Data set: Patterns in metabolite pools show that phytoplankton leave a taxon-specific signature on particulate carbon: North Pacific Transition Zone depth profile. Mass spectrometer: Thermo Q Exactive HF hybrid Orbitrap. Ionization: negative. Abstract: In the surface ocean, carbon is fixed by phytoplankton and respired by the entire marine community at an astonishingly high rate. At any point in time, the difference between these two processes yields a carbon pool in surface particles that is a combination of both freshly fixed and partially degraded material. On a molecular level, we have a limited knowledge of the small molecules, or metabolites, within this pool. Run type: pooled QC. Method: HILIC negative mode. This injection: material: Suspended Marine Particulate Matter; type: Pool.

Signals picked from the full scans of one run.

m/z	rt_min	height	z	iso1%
96.959	0.70	6.4e5	-	-
106.040	0.73	1.8e6	-	-
60.967	0.73	1.1e6	-	-
61.017	0.73	8.8e5	-	-
60.983	0.75	9.9e5	-	-
60.870	0.81	6.6e5	-	-
61.017	0.91	6.8e5	-	-
60.967	0.94	1.4e6	-	-
61.017	0.96	1.0e6	-	-
60.870	0.96	7.9e5	-	-
61.002	0.98	7.0e5	-	-
106.040	1.02	1.9e6	-	-
116.934	1.04	1.4e6	-	-
114.935	1.08	3.0e6	-	-
106.040	1.13	1.6e6	-	-
83.024	1.14	1.1e6	-	-
60.869	1.14	7.6e5	-	-
61.115	1.14	7.3e5	-	-
94.980	1.20	2.4e6	-	-
60.983	1.25	1.1e6	-	-
167.057	1.25	7.1e5	-	-
106.040	1.30	2.0e6	-	-
249.977	1.33	5.3e5	-	-
106.040	1.37	1.9e6	-	-
114.935	1.43	2.9e6	-	-
61.017	1.43	9.7e5	-	-
60.967	1.45	1.1e6	-	-
60.870	1.45	6.9e5	-	-
106.040	1.46	2.8e6	-	-
109.040	1.46	5.7e5	-	-
60.983	1.49	9.8e5	-	-
227.202	1.52	5.3e5	-	-
199.170	1.57	8.0e5	-	-
60.983	1.59	1.1e6	-	-
333.208	1.60	5.4e5	-	-
171.139	1.63	7.7e5	-	-
186.154	1.63	6.4e5	-	-
60.870	1.63	6.2e5	-	-
61.115	1.65	5.5e5	-	-
157.123	1.68	4.7e6	1	8
172.139	1.68	1.3e6	-	-
60.967	1.68	1.0e6	-	-
114.935	1.74	2.9e6	-	-
165.040	1.75	1.2e6	-	-
143.107	1.77	1.9e6	1	7
94.980	1.78	2.5e6	-	-
114.935	1.83	2.6e6	-	-
60.967	1.88	8.2e5	-	-
129.091	1.91	6.9e5	-	-
60.983	1.95	1.0e6	-	-
61.001	1.97	1.0e6	-	-
114.935	2.01	2.8e6	-	-
116.934	2.03	1.4e6	-	-
115.076	2.13	2.5e6	1	6
61.115	2.17	7.5e5	-	-
114.935	2.18	3.0e6	-	-
91.021	2.24	6.1e6	-	-
93.000	2.24	4.8e5	-	-
101.060	2.27	1.2e6	-	-
237.125	2.27	9.4e5	-	-
103.039	2.29	1.9e6	-	-
209.046	2.29	5.3e5	-	-
61.001	2.30	9.1e5	-	-
61.017	2.33	8.7e5	-	-
87.044	2.33	5.8e5	-	-
74.993	2.33	5.4e5	-	-
168.050	2.36	5.9e5	-	-
121.029	2.38	1.1e6	-	-
61.017	2.39	1.5e6	-	-
166.054	2.41	1.2e7	-	-
106.040	2.42	2.1e6	-	-
60.983	2.42	9.9e5	-	-
107.035	2.42	5.9e5	-	-
61.002	2.44	4.9e5	-	-
60.967	2.45	1.7e6	-	-
61.001	2.47	1.1e6	-	-
114.935	2.54	2.1e6	-	-
61.115	2.56	6.8e5	-	-
60.870	2.56	6.5e5	-	-
106.040	2.68	1.9e6	-	-
114.935	2.70	2.8e6	-	-
60.869	2.74	6.9e5	-	-
124.990	2.82	5.5e5	-	-
114.935	2.83	3.0e6	-	-
60.983	2.93	1.0e6	-	-
114.935	2.97	3.0e6	-	-
106.040	3.03	2.2e6	-	-
60.983	3.14	1.0e6	-	-
106.040	3.17	4.0e6	-	-
83.024	3.17	1.4e6	-	-
107.035	3.17	7.8e5	-	-
109.040	3.17	6.8e5	-	-
60.870	3.17	5.6e5	-	-
82.040	3.17	5.0e5	-	-
123.901	3.28	5.3e5	-	-
60.983	3.29	1.0e6	-	-
114.935	3.31	3.6e6	1	3
60.967	3.32	1.7e6	-	-
337.907	3.34	2.9e6	-	-
61.017	3.34	1.2e6	-	-
339.905	3.35	1.3e6	-	-
94.980	3.41	2.2e6	-	-
249.977	3.50	4.7e5	-	-
61.017	3.55	1.1e6	-	-
60.967	3.57	1.8e6	-	-
60.983	3.58	1.2e6	-	-
60.870	3.60	7.1e5	-	-
248.974	3.69	2.2e7	-	-
61.017	3.73	7.2e5	-	-
106.040	3.75	1.9e6	-	-
255.233	3.76	1.5e6	-	-
83.024	3.76	7.9e5	-	-
283.265	3.78	1.4e6	-	-
60.983	3.78	9.6e5	-	-
107.035	3.78	4.7e5	-	-
114.935	3.82	1.6e6	-	-
116.934	3.84	7.3e5	-	-
60.983	3.93	9.5e5	-	-
61.017	4.01	6.6e5	-	-
60.983	4.02	1.0e6	-	-
106.040	4.05	2.0e6	-	-
60.967	4.05	1.1e6	-	-
61.115	4.05	8.2e5	-	-
60.870	4.05	8.0e5	-	-
60.967	4.13	1.2e6	-	-
109.040	4.13	4.8e5	-	-
61.017	4.18	7.1e5	-	-
337.907	4.31	3.0e6	-	-
339.905	4.31	1.6e6	-	-
116.934	4.33	2.0e6	-	-
203.869	4.33	5.3e5	-	-
123.901	4.33	5.0e5	-	-
60.870	4.36	5.8e5	-	-
114.935	4.39	4.5e6	1	3
205.867	4.39	4.6e5	-	-
61.017	4.42	1.0e6	-	-
116.934	4.50	1.7e6	-	-
80.964	4.50	1.5e6	-	-
60.983	4.51	9.3e5	-	-
106.040	4.59	3.1e6	1	5
83.024	4.59	1.2e6	-	-
109.040	4.59	6.4e5	-	-
107.035	4.59	6.3e5	-	-
60.983	4.68	1.0e6	-	-
60.967	4.75	8.1e5	-	-
61.017	4.77	4.7e5	-	-
71.013	4.83	7.5e5	-	-
126.904	4.86	3.2e6	-	-
215.838	4.88	5.5e5	-	-
60.983	4.97	8.7e5	-	-
61.987	4.98	1.1e7	-	-
60.967	5.00	1.1e6	-	-
60.869	5.00	6.4e5	-	-
60.983	5.01	9.9e5	-	-
61.017	5.01	9.0e5	-	-
60.869	5.13	6.8e5	-	-
106.040	5.18	3.4e6	-	-
107.035	5.18	7.1e5	-	-
60.983	5.20	9.8e5	-	-
114.935	5.23	2.8e6	-	-
179.087	5.27	1.3e6	-	-
60.870	5.27	6.3e5	-	-
114.935	5.32	2.8e6	-	-
60.967	5.39	1.1e6	-	-
61.017	5.41	1.2e6	-	-
60.870	5.41	7.2e5	-	-
60.983	5.45	9.9e5	-	-
61.115	5.45	8.1e5	-	-
114.935	5.51	2.9e6	-	-
61.017	5.51	9.3e5	-	-
61.017	5.56	1.1e6	-	-
114.935	5.62	2.9e6	-	-
60.870	5.65	6.6e5	-	-
60.983	5.66	1.1e6	-	-
61.987	5.72	2.1e6	-	-
60.869	5.74	6.1e5	-	-
106.040	5.75	2.4e6	-	-
107.035	5.75	5.6e5	-	-
94.980	5.83	4.5e6	-	-
60.983	5.83	7.9e5	-	-
116.928	5.85	4.5e5	-	-
60.967	5.92	1.5e6	-	-
89.023	5.97	6.8e5	-	-
61.017	5.98	1.1e6	-	-
60.967	6.04	5.1e5	-	-
106.040	6.10	2.1e6	-	-
83.024	6.10	8.8e5	-	-
107.035	6.10	5.1e5	-	-
109.040	6.10	4.8e5	-	-
96.959	6.12	1.1e6	-	-
60.870	6.13	7.7e5	-	-
61.115	6.13	7.6e5	-	-
61.002	6.13	6.3e5	-	-
114.935	6.18	2.5e6	-	-
80.964	6.18	1.6e6	-	-
60.983	6.23	1.1e6	-	-
87.044	6.30	6.5e5	-	-
60.983	6.36	9.1e5	-	-
114.935	6.42	2.2e6	-	-
60.869	6.51	6.8e5	-	-
60.983	6.57	1.0e6	-	-
60.869	6.57	6.7e5	-	-
116.934	6.62	1.0e6	-	-
61.002	6.62	7.7e5	-	-
106.040	6.65	2.4e6	-	-
61.017	6.68	5.7e5	-	-
60.870	6.75	7.0e5	-	-
114.935	6.83	1.9e6	-	-
106.040	6.86	2.5e6	-	-
83.024	6.86	9.3e5	-	-
130.086	6.89	7.1e5	-	-
114.935	6.90	1.9e6	-	-
60.983	6.90	7.5e5	-	-
170.996	6.93	4.6e5	-	-
60.983	6.98	9.4e5	-	-
123.901	7.04	5.0e5	-	-
107.035	7.10	5.5e5	-	-
60.983	7.12	1.0e6	-	-
60.870	7.15	7.4e5	-	-
61.996	7.16	1.0e6	-	-
96.959	7.18	8.7e5	-	-
61.001	7.18	8.5e5	-	-
62.996	7.19	7.6e6	-	-
124.990	7.21	8.6e6	1	3
60.983	7.21	1.2e6	-	-
83.024	7.24	6.9e5	-	-
128.034	7.25	1.2e6	-	-
114.935	7.31	2.2e6	-	-
61.001	7.31	1.3e6	-	-
61.017	7.31	6.8e5	-	-
61.017	7.35	1.3e6	-	-
60.992	7.38	7.0e8	1	1
60.008	7.38	3.3e6	-	-
178.072	7.38	8.1e5	-	-
106.040	7.40	3.2e6	-	-
107.035	7.40	8.2e5	-	-
132.056	7.40	5.7e5	-	-
61.115	7.41	8.5e5	-	-
60.869	7.41	7.4e5	-	-
116.071	7.46	4.6e5	-	-
114.935	7.49	2.0e6	-	-
109.040	7.50	6.6e5	-	-
106.040	7.64	2.4e6	-	-
60.983	7.66	1.1e6	-	-
60.967	7.70	1.4e6	-	-
61.018	7.70	5.5e5	-	-
60.870	7.72	7.3e5	-	-
114.935	7.84	2.0e6	-	-
60.983	7.87	9.4e5	-	-
61.001	7.87	5.2e5	-	-
123.901	7.90	5.7e5	-	-
61.001	7.94	1.1e6	-	-
107.035	7.94	5.8e5	-	-
60.008	8.02	2.7e6	-	-
61.002	8.08	6.1e5	-	-
60.869	8.11	6.4e5	-	-
60.983	8.14	9.7e5	-	-
60.967	8.23	1.5e6	-	-
61.017	8.23	9.6e5	-	-
180.842	8.26	5.4e5	-	-
258.783	8.26	4.8e5	-	-
60.983	8.29	1.0e6	-	-
178.844	8.30	5.4e5	-	-
60.983	8.38	1.0e6	-	-
305.680	8.39	2.0e6	-	-
60.870	8.39	6.8e5	-	-
301.684	8.42	3.0e6	-	-
60.967	8.42	1.8e6	-	-
61.017	8.42	1.2e6	-	-
260.741	8.42	7.8e5	-	-
150.041	8.42	6.0e5	-	-
60.870	8.44	5.9e5	-	-
60.983	8.50	8.1e5	-	-
264.737	8.61	2.0e6	-	-
155.001	8.61	7.2e5	-	-
80.916	8.64	8.5e7	-	-
78.918	8.64	7.3e7	-	-
140.918	8.64	9.4e6	1	2
392.820	8.64	4.0e6	-	-
390.822	8.64	2.5e6	-	-
222.765	8.64	2.2e6	-	-
224.763	8.64	1.8e6	-	-
169.849	8.64	1.8e6	-	-
167.851	8.64	1.4e6	-	-
60.967	8.64	1.2e6	-	-
394.818	8.64	9.9e5	-	-
220.767	8.64	8.9e5	-	-
226.761	8.64	4.9e5	-	-
106.040	8.65	3.6e6	-	-
107.035	8.65	9.0e5	-	-
132.056	8.65	5.9e5	-	-
307.678	8.65	4.5e5	-	-
60.983	8.67	1.1e6	-	-
61.002	8.67	6.0e5	-	-
262.739	8.70	1.9e6	-	-
266.735	8.74	7.9e5	1	14
61.001	8.80	1.2e6	-	-
299.686	8.82	9.6e5	-	-
60.870	8.82	6.7e5	-	-
303.682	8.83	3.8e6	-	-
171.847	8.83	5.3e5	-	-
60.983	8.85	9.2e5	-	-
60.967	8.86	1.4e6	-	-
61.017	8.86	1.3e6	-	-
182.825	8.94	6.4e5	-	-
106.040	8.97	4.2e6	1	4
60.983	8.97	1.0e6	-	-
107.035	8.97	1.0e6	-	-
109.040	8.97	7.0e5	-	-
132.056	8.97	7.0e5	-	-
91.029	8.97	4.9e5	-	-
145.051	8.97	4.7e5	-	-
61.017	8.99	8.6e5	-	-
96.959	8.99	7.6e5	-	-
60.968	9.00	4.7e5	-	-
74.993	9.02	1.6e6	-	-
257.734	9.02	8.9e5	-	-
259.732	9.03	8.8e5	-	-
348.870	9.03	6.0e5	-	-
123.901	9.06	1.1e6	-	-
346.872	9.06	8.1e5	-	-
61.002	9.06	6.9e5	-	-
215.781	9.06	5.3e5	-	-
176.817	9.08	6.1e5	-	-
60.983	9.09	9.1e5	-	-
213.784	9.09	7.8e5	-	-
178.815	9.11	7.1e5	-	-
60.869	9.12	6.2e5	-	-
171.831	9.18	9.7e5	-	-
83.024	9.21	1.1e6	-	-
169.833	9.23	1.7e6	-	-
167.836	9.23	1.4e6	-	-
60.967	9.24	8.0e5	-	-
60.870	9.29	5.3e5	-	-
61.002	9.30	4.6e5	-	-
134.894	9.33	6.8e5	-	-
60.967	9.36	9.8e5	-	-
60.983	9.36	6.5e5	-	-
106.040	9.38	3.6e6	1	4
107.035	9.38	8.7e5	-	-
61.017	9.38	6.6e5	-	-
132.056	9.38	5.6e5	-	-
132.867	9.41	3.4e6	-	-
136.862	9.41	9.4e5	-	-
114.935	9.44	7.7e5	-	-
110.925	9.52	9.1e5	-	-
134.864	9.53	2.3e6	-	-
131.889	9.55	9.0e5	-	-
92.959	9.56	7.9e5	-	-
60.967	9.64	5.3e5	-	-
60.967	9.73	6.0e5	-	-
131.889	9.74	1.0e6	-	-
196.065	9.76	6.6e5	-	-
246.058	9.80	2.8e6	-	-
61.987	9.80	1.4e6	-	-
248.055	9.80	1.0e6	-	-
131.889	9.80	1.0e6	-	-
106.040	9.87	2.2e6	-	-
155.001	9.94	1.2e6	-	-
94.924	9.96	4.6e5	-	-
131.889	10.04	1.1e6	-	-
244.083	10.04	4.8e5	1	11
61.987	10.10	1.2e6	-	-
61.987	10.19	1.2e6	-	-
61.987	10.23	1.3e6	-	-
92.927	10.23	6.8e5	-	-
114.935	10.27	4.9e5	-	-
140.975	10.40	1.4e6	-	-
114.935	10.45	5.0e5	1	3
114.935	10.64	4.7e5	-	-
356.984	10.85	6.2e5	-	-
248.980	10.85	5.7e5	-	-
140.975	10.88	3.5e6	-	-
195.976	10.88	3.1e6	-	-
462.990	10.88	6.5e5	1	45
303.980	10.88	6.3e5	-	-
250.977	10.88	4.9e5	-	-
108.919	10.88	4.9e5	-	-
329.483	10.90	7.7e5	-	-
125.945	10.90	7.3e5	-	-
328.485	10.90	5.9e5	-	-
74.939	10.91	2.1e6	-	-
144.969	10.93	1.1e6	-	-
123.948	10.93	8.0e5	-	-
106.922	10.93	4.9e5	-	-
70.945	10.95	1.3e7	-	-
72.942	10.95	1.0e7	-	-
142.972	10.95	3.4e6	-	-
87.972	10.95	2.7e6	-	-
193.979	10.95	2.4e6	-	-
89.969	10.95	1.8e6	-	-
197.973	10.95	1.5e6	-	-
301.983	10.95	8.1e5	-	-
330.482	10.95	6.4e5	-	-
144.869	10.95	5.2e5	-	-
355.985	10.95	5.1e5	-	-
354.987	10.95	5.1e5	-	-
146.866	10.95	4.8e5	-	-
61.987	10.98	1.8e6	-	-
130.888	10.99	2.2e7	1	11
